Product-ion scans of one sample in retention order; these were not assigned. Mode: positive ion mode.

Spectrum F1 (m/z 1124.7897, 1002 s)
592.4548 4
606.5403 4
625.3818 7
639.5643 3
643.4261 54
657.4396 33
661.4489 100
675.4406 70
959.8845 5
1066.9076 9
1106.8523 42

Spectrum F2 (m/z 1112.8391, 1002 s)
702.7121 7
734.7238 12
766.7700 100
830.7958 5
844.7690 6
862.8218 10
866.7690 6
880.8115 6
898.7956 49
980.8874 9
1008.9012 4
1044.8517 7
1048.9670 3
1076.8590 5
1080.8724 17
1094.9048 9

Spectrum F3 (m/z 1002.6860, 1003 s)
278.0815 10
424.1197 7
707.4142 3
724.5324 4
725.5260 6
856.7870 20
926.8085 4
934.5545 8
939.7992 4
941.0231 3
944.5712 11
948.5923 5
952.6971 3
958.7496 6
966.0479 4
966.9119 15
967.7842 7
970.8265 13
983.8345 22
984.7881 100
985.7292 27

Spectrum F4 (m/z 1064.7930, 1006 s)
558.3907 5
591.4476 4
609.4380 41
623.4937 14
627.4141 100
641.4164 39
915.7513 3
918.6441 4
933.7757 7
1046.8257 42
1047.7811 4

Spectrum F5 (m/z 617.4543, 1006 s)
176.9984 3
291.1284 4
359.2321 3
409.2628 11
425.2859 9
481.3248 12
493.3116 14
533.4255 5
549.3669 100
550.1290 3
581.4879 4
599.4544 43

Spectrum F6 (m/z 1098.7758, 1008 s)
592.4602 5
625.4514 4
643.4016 49
647.4388 13
657.4764 8
661.4153 100
675.3965 22
933.8737 3
1080.8129 33

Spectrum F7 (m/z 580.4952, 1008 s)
95.0852 6
109.1010 4
120.9951 18
139.0057 100
157.0162 61
267.2692 3
281.2472 13
324.2869 3
338.3034 3
562.5039 6
562.5733 8

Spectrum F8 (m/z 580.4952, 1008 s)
353.1818 12
367.1976 4
561.6942 7
562.7612 28
563.4907 100

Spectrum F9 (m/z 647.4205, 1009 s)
479.2335 7
535.2959 56
591.3587 100
647.4210 83

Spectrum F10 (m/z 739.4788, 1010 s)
184.0315 3
380.3347 5
381.3069 8
411.3281 5
583.5620 21
584.5284 13
647.4056 12
663.5725 6
676.5510 3
679.6981 6
680.6341 9
681.6642 74
693.6718 8
694.5792 4
702.7275 5
703.6083 18
704.6190 4
707.6917 6
711.5410 3
720.7024 66
721.6416 100
722.6223 8

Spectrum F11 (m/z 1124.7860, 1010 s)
592.3971 6
625.4510 6
628.5531 5
629.5135 5
643.4660 50
657.4833 13
661.4871 100
675.4453 29
959.9448 4
1065.8196 5
1066.9004 65
1106.8662 36

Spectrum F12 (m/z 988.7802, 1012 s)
970.9931 100

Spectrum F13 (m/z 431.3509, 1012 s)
164.9914 13
166.9768 7
340.9898 18
341.9903 15
342.9778 100
360.9578 10
389.4018 5
403.4009 3
413.3461 28
431.3568 26

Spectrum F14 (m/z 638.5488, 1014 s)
132.0226 100
602.5677 4
619.5870 9
620.5811 46
621.4844 5

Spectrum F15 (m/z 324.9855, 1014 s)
111.0450 4
185.2360 5
203.2025 5
237.2808 4
251.1785 4
263.2179 7
269.1853 11
279.1544 5
283.3059 5
289.3541 6
293.3404 3
306.2439 8
307.2457 100

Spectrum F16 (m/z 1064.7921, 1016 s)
558.4875 5
591.4169 6
609.4198 42
623.4034 31
627.4310 100
641.4639 71
645.5488 4
915.7849 7
933.7478 11
1028.9019 5
1046.8181 66

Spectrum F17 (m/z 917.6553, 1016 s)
132.1015 19
545.2192 5
563.2279 5
566.2126 6
579.2218 22
580.2283 4
595.2546 6
605.2349 7
621.2312 6
639.2430 100
899.5314 5
917.6536 5

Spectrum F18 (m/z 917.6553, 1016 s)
623.2549 3
639.2698 100
640.2730 5
859.7125 5
881.7446 5
885.7027 6
899.5853 66
900.5409 8

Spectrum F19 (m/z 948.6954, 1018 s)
501.4752 5
519.4415 10
537.4369 100
727.3205 6
835.7076 5
916.6067 6
930.7792 14
931.7008 5

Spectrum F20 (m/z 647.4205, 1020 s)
479.2336 8
535.2962 61
591.3591 100
647.4215 84

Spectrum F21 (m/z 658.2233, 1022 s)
163.0601 8
237.0787 100
238.0793 31
239.0755 43
311.0971 6
313.0944 5

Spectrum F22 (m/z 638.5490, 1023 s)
132.0154 100
620.6717 13
621.6379 3

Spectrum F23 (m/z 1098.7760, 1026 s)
592.4453 4
615.4208 6
625.3116 4
633.3824 6
643.4131 45
661.4028 100
933.8421 4
1080.8334 21

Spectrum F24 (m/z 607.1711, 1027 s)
147.0652 5
149.0445 10
163.0601 100
181.0706 9
207.0318 10
221.0838 9
223.0267 3
225.0424 9
237.0785 53
281.0501 32
299.0609 13
311.0974 23
341.0169 6
355.0690 3
385.1151 3

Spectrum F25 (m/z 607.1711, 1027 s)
133.0014 6
149.0706 3
162.9926 65
207.0417 3
237.0181 100
281.0353 6
311.0505 81
355.0492 5
385.0735 85
429.1450 4
545.6301 4
551.3187 11
560.7946 3
570.5782 5
571.6752 5
588.5268 38
589.5181 56
590.3968 4

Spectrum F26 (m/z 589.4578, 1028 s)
177.1381 4
179.0605 12
251.1767 7
265.2252 7
277.1643 25
295.1655 5
375.2609 26
385.1645 19
531.5296 9
542.5763 14
553.5054 6
570.5422 34
571.5347 100
572.4633 10

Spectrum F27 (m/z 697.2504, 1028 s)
296.3362 3
516.5985 7
517.5489 3
534.6340 3
660.7161 10
661.6915 6
678.7344 100
679.6977 53

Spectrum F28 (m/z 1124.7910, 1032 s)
114.1000 5
170.2045 4
177.1667 5
182.0402 6
198.1873 5
211.8769 5
314.2069 7
533.4306 8
594.3882 7
603.1500 6
618.5200 15
643.3787 10
646.5180 6
649.4539 6
659.6665 7
727.9240 6
749.9575 6
771.9512 5
916.1160 5
1124.8053 100

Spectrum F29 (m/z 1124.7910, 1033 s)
592.4628 5
625.3909 5
643.3937 45
661.4127 100
675.4284 5
959.7923 4
1106.8042 23

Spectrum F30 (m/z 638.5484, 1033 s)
132.0389 71
382.4632 3
570.5370 3
582.5275 6
602.5517 7
603.7014 5
606.7332 7
619.6588 9
620.6245 100
621.6888 11

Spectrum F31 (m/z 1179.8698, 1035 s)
538.4884 5
640.5914 4
645.5914 5
885.5975 4
894.3683 4
895.3068 4
900.7419 4
901.4203 5
902.2619 4
934.4508 4
957.6803 4
963.0632 13
975.7867 10
991.8181 4
1015.5003 4
1027.8059 4
1034.7637 11
1054.6241 5
1077.6232 5
1121.9172 8
1126.0043 4
1135.9089 13
1143.8623 19
1145.0159 7
1147.8085 10
1152.1006 6
1161.8900 100
1162.8503 8

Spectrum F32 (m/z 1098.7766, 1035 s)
592.3094 6
611.4873 4
615.3874 7
625.3200 4
629.3771 32
633.3937 10
643.3718 48
647.3602 72
661.4136 100
915.8083 5
933.7567 8
1080.8270 53

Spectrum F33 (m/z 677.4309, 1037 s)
415.2534 4
471.3322 7
565.3882 10
621.4078 100
622.1167 4
658.7018 4
659.5284 11

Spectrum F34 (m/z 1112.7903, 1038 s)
592.4453 4
625.5468 6
643.4576 44
647.4579 3
657.4370 16
661.4604 100
675.4162 35
679.5177 3
766.8724 7
898.8552 4
947.8628 5
1094.8969 44

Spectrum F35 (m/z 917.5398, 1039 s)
551.2919 7
621.3467 3
638.5267 6
639.3168 100
889.6313 17
899.5748 94
900.4359 4

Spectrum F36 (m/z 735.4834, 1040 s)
245.1516 3
411.3169 5
423.4926 4
491.4518 3
562.6650 4
604.6625 4
615.6953 4
617.7139 3
622.5520 24
633.5540 37
634.6308 4
635.6146 11
636.6066 10
648.7363 4
651.6195 4
667.2991 5
676.7675 3
677.6693 7
681.6708 3
689.7499 4
693.7808 13
699.6259 11
700.6874 3
703.7239 7
707.6972 5
716.6462 36
717.6259 100
718.6584 8

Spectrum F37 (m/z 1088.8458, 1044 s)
1052.8937 52
1070.8868 100
1088.8472 19

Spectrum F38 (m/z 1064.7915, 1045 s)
558.3370 5
591.4707 4
609.3914 39
627.4216 100
915.7728 3
933.7310 4
1046.8257 30

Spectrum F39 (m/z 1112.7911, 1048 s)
625.4883 4
629.4445 5
643.3976 24
647.4170 6
657.5986 4
661.4275 100
675.4652 7
766.8025 3
999.8475 3
1094.8882 31

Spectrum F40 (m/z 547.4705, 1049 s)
121.0237 6
123.0417 5
135.0442 9
137.1342 7
149.0434 7
163.1923 4
219.1354 17
237.1394 69
275.2035 5
293.1536 28
423.3223 4
465.2605 4
473.4599 15
479.2932 19
487.4344 3
491.3125 9
505.4409 4
511.4127 7
519.4338 5
528.6201 16
529.4935 100
530.4296 30
547.4645 87

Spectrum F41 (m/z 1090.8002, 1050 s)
558.3935 6
591.4617 5
609.3845 43
627.4216 100
941.8557 5
959.8173 9
1054.8506 22
1072.8771 68
1090.8063 31

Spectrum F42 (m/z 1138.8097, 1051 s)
625.3317 3
643.3839 24
661.3964 100
675.6008 6
973.8655 3
1102.9143 5
1120.7717 25
1121.8240 3

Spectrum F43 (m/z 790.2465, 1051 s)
184.0457 3
281.0384 19
298.9581 4
341.1644 3
355.1107 19
371.1069 17
429.0626 41
445.0619 16
502.3245 7
503.0967 62
506.1409 4
519.1899 9
524.3420 4
633.4659 6
665.7607 3
688.6493 3
730.6715 6
740.1561 11
741.1896 55
744.7199 5
746.5484 4
753.6437 3
754.6473 16
755.3860 31
758.6108 7
771.8158 41
772.6853 100
773.5194 9

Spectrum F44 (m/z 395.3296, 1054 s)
133.0419 11
145.1162 12
147.0501 12
159.0907 14
173.0703 21
187.1189 9
199.0973 8
201.1242 9
213.0668 10
215.1134 8
227.1492 12
229.1199 7
241.1243 20
247.1997 12
255.2539 23
269.1830 77
271.1802 21
283.1782 13
297.2278 22
299.2952 14
311.3102 33
313.3419 7
325.2326 17
337.2822 16
339.3587 8
359.2410 13
367.3221 10
377.3593 100

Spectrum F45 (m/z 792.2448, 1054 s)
184.0798 11
429.0788 5
431.0981 4
503.1721 5
504.2935 5
505.2001 12
662.7770 4
678.4746 3
693.7927 5
729.8363 4
732.7759 4
743.1119 19
746.7362 4
747.9018 6
750.8524 4
756.6356 12
757.4938 15
760.7583 6
773.7940 33
774.7665 100
775.7975 3

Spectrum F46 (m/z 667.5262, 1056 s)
155.0107 7
211.0310 15
267.2146 11
269.2119 58
285.2043 21
287.2302 4
299.2386 4
303.2379 19
322.2740 4
323.2138 5
337.3300 6
365.2829 6
379.3399 33
384.2885 4
397.3578 15
401.3519 6
410.3977 22
411.3676 10
439.2948 13
457.3039 14
495.4843 38
513.5140 81
543.2139 8
593.4973 55
631.6089 8
648.6544 24
649.6102 100
650.6417 5

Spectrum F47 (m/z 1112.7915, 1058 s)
592.4697 4
625.4500 4
643.3781 42
657.4469 3
661.3979 100
675.4165 6
947.8607 3
1094.8140 21

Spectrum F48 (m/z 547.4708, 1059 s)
121.1018 5
123.1107 4
135.0166 6
137.0450 4
149.1296 5
219.1341 10
237.1279 44
293.2690 11
463.3471 3
465.1867 6
473.5046 7
479.3360 13
491.3772 5
511.4576 15
529.4527 100
530.3785 18

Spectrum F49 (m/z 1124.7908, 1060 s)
592.3973 4
625.3765 7
643.4308 46
647.4241 4
661.4523 100
959.7599 3
1106.8772 24

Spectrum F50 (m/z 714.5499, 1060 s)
95.0851 4
104.1065 20
109.1007 4
166.0626 4
168.0780 4
184.0729 100
312.3252 6
313.3281 4
452.3122 3
555.4966 4
573.4982 4
678.6215 5
696.6475 7

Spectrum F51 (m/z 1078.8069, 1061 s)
609.4373 15
627.4206 100
1034.8525 3
1060.8975 29
1061.8480 6

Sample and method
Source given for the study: soil microbial community
MS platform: LTQ Orbitrap Velos Pro
Treatment: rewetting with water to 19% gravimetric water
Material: arid grassland soil
Time: 30 min after wet-up
Method: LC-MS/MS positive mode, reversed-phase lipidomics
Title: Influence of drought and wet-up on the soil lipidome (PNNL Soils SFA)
